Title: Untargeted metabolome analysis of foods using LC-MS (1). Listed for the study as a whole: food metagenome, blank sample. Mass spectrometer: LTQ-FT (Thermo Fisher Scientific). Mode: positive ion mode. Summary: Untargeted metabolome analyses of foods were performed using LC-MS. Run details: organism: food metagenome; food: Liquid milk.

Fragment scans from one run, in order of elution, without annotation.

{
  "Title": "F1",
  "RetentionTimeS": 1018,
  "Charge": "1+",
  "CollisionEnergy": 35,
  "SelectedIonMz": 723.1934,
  "mz_values": [381.2465,443.8732],
  "intensity_values": [450,999]
}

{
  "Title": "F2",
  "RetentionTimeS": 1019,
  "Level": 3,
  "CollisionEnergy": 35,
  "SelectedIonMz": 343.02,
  "mz_values": [172.0725,181.0953,324.8842],
  "intensity_values": [145,93,999]
}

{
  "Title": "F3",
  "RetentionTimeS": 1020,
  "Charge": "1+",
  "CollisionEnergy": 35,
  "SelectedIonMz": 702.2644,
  "mz_values": [314.5450,403.6489,684.3295],
  "intensity_values": [474,884,999]
}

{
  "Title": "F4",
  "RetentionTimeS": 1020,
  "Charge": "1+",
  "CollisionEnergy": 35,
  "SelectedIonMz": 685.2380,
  "mz_values": [341.9831,343.0423,343.9134,408.9832,486.9466,505.0414,650.0240,668.0450],
  "intensity_values": [139,84,272,109,69,131,342,999]
}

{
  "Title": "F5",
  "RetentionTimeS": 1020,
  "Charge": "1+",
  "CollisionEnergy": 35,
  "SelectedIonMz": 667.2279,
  "mz_values": [324.3793,325.2551,341.9323,407.1154,485.3515,486.1990,491.1746,512.2769,617.2614,648.8245,649.4713],
  "intensity_values": [97,852,394,453,188,175,202,149,398,999,224]
}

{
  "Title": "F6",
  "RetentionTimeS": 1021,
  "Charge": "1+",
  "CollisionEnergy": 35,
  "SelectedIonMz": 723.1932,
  "mz_values": [381.2337,381.9949,544.0671,578.3406,705.8858],
  "intensity_values": [215,65,999,622,186]
}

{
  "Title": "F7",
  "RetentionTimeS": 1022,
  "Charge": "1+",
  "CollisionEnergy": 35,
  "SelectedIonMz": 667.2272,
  "mz_values": [469.3974,648.5890,649.2193],
  "intensity_values": [789,999,509]
}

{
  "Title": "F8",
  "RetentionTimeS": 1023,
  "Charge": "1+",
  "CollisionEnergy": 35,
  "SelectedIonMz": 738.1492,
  "mz_values": [336.8104,379.1510,395.0305,396.1044,438.0939,456.1625,503.7829,558.1164,601.2584,619.2469,650.7346,661.0157,678.8391,702.2838,720.0660],
  "intensity_values": [43,20,10,83,76,999,40,17,11,13,14,27,142,18,147]
}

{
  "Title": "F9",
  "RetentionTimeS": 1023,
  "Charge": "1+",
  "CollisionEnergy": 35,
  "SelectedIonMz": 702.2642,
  "mz_values": [534.6389],
  "intensity_values": [999]
}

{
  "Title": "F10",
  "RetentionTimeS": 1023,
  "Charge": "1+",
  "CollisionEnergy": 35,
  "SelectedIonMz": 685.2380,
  "mz_values": [487.5520,507.2864,545.3118,600.1537,669.1580],
  "intensity_values": [380,250,359,229,999]
}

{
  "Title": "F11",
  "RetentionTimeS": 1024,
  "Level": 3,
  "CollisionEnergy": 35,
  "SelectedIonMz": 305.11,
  "mz_values": [245.1158,275.2334],
  "intensity_values": [999,45]
}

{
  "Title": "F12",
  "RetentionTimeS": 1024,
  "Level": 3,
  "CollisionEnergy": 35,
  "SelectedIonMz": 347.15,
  "mz_values": [185.0373,317.2817],
  "intensity_values": [999,240]
}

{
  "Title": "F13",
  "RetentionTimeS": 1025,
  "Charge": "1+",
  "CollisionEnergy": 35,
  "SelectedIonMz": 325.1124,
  "mz_values": [144.9799,162.9242,212.0203,213.2067,268.1552,269.1934,270.9257,288.7539,307.0683],
  "intensity_values": [23,54,37,16,999,587,12,50,30]
}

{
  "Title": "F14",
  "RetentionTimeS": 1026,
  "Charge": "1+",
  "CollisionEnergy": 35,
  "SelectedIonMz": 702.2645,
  "mz_values": [479.7678,670.6558],
  "intensity_values": [615,999]
}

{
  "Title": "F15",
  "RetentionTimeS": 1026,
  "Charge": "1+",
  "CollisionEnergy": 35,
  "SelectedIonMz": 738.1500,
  "mz_values": [277.1599,396.2695,437.9407,456.0807,576.0048,617.7098,619.3737,679.1351,720.3616],
  "intensity_values": [151,519,663,999,208,158,694,139,678]
}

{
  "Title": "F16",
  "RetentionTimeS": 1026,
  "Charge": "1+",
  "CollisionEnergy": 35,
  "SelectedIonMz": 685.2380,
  "mz_values": [505.6100,509.1136,520.4232,568.2608,628.0539,651.1057,669.1418],
  "intensity_values": [705,385,310,446,999,197,941]
}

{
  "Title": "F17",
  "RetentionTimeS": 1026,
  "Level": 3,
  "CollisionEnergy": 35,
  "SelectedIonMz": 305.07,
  "mz_values": [185.1295,245.1923,275.2759,287.1129],
  "intensity_values": [41,999,50,34]
}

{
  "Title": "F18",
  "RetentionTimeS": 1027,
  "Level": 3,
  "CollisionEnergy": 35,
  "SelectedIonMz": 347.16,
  "mz_values": [155.8716,185.0627,203.1341,317.2365,328.9620],
  "intensity_values": [453,608,999,284,195]
}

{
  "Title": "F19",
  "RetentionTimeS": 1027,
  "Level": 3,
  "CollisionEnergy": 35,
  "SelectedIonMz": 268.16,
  "mz_values": [212.0497,213.1953,252.1254],
  "intensity_values": [999,16,45]
}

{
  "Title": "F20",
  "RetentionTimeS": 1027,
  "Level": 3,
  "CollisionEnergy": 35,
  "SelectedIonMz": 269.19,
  "mz_values": [112.7973,212.0415,213.1192,253.1600],
  "intensity_values": [22,279,999,49]
}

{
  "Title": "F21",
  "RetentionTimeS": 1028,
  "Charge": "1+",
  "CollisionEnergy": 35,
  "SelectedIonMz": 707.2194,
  "mz_values": [365.1459,366.1569],
  "intensity_values": [999,965]
}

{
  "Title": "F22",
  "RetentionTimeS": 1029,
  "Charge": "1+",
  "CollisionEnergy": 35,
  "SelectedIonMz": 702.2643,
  "mz_values": [378.2351,627.1398],
  "intensity_values": [999,187]
}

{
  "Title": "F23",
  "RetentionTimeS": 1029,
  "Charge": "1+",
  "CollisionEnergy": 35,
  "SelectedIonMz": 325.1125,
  "mz_values": [145.0887,162.8948,212.1073,212.7853,228.9936,253.0116,268.1689,269.2001,288.8925,306.8643],
  "intensity_values": [60,69,22,24,15,18,423,999,79,48]
}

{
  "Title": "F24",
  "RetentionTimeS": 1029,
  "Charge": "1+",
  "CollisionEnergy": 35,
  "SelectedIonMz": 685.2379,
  "mz_values": [342.7949,344.2057,419.0641,506.0107,507.1847,639.8828],
  "intensity_values": [514,557,609,633,692,999]
}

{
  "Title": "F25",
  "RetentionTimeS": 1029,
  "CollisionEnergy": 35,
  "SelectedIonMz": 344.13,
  "mz_values": [144.9457,163.1402,163.8671,181.8833,182.9001,197.1550,214.1163,256.9362,271.9774,301.2037,302.9864,307.7728,313.1917,323.7307,325.2687,325.8890,326.8192],
  "intensity_values": [18,97,29,30,16,18,22,11,14,17,30,54,13,41,134,999,91]
}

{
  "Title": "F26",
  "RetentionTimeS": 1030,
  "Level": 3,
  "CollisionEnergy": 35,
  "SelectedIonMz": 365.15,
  "mz_values": [203.1357,305.2673,306.2247,335.2766,347.3023,348.3041],
  "intensity_values": [148,778,999,58,151,779]
}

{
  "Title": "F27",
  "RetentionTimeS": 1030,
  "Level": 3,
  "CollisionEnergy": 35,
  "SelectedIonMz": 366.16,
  "mz_values": [203.1945,203.9741,245.9198,287.9620,305.9838,336.4162,348.1906],
  "intensity_values": [225,73,87,108,942,88,999]
}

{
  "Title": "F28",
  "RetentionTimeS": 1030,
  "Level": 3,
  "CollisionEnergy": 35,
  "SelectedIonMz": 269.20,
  "mz_values": [120.1369,196.3252,208.1526,212.0793,213.0921],
  "intensity_values": [55,41,39,155,999]
}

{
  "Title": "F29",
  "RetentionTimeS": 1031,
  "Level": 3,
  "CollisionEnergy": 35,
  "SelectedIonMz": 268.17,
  "mz_values": [184.1092,212.1956,213.0674,252.2228],
  "intensity_values": [25,999,48,70]
}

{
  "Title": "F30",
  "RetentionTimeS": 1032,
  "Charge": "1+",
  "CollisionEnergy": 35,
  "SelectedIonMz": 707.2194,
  "mz_values": [365.1233,366.1454,536.2597,588.3316,689.4116],
  "intensity_values": [999,863,143,101,33]
}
